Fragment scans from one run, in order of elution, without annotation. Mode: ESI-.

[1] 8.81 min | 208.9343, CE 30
149.0088 999
112.9846 274
61.9713 260
54.0699 217

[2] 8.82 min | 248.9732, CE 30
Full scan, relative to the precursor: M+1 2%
248.9731 999
249.0035 7
248.9427 6
248.9973 6
248.9493 5
248.9039 5

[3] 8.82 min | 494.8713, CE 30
174.9919 999
50.9202 918
195.8951 902
248.1762 882

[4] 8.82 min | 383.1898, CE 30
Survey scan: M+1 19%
210.2117 999
383.1888 314
210.2192 241
116.9274 233
210.1971 206
99.9247 141
59.0127 82
312.1221 71
115.0212 66
265.1297 64

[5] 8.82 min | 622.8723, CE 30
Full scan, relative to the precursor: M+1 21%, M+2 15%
211.9118 999
540.4736 118
539.1637 117
474.1583 113
319.8772 112
511.2430 110
293.3440 110
375.9910 109
100.9325 105
156.0244 101

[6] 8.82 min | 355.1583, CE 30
355.1586 999
116.9277 845
272.3062 197
143.1396 172
100.9244 162

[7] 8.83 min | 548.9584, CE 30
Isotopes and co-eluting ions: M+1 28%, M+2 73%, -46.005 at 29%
426.0999 999
64.0854 869
382.2688 852
409.9055 842
450.9680 805
403.1472 759
98.9397 750
115.9198 739
83.1047 715

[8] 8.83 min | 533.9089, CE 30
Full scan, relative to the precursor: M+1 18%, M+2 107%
61.9872 999
416.0548 238
331.9671 226
129.0063 190
160.1060 181
223.2524 180
95.8691 177

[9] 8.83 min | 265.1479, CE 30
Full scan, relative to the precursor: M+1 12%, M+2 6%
265.1479 999
96.9590 116
162.0554 60
136.9646 55
93.0842 54
207.8915 54
178.1623 53
175.0973 48
101.9555 47
77.9197 46

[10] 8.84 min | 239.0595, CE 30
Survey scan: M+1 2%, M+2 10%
223.0280 999
91.0210 55
195.1386 24

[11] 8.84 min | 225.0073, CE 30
225.0073 999
208.9761 149
70.9327 92
170.9936 88
129.0366 84
110.9966 84
152.0539 78

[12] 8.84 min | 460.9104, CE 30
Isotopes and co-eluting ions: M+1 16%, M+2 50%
200.1205 999
346.2921 958
226.1757 917
398.2509 817
87.9617 775

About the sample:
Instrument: Thermo Q Exactive HF-X Orbitrap
Sample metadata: method: reversed phase C30, polarity switching; run type: pooled QC; sec fraction: QC Pool; material: Blood (plasma); sample source: Plasma VLDL Fraction
Dataset: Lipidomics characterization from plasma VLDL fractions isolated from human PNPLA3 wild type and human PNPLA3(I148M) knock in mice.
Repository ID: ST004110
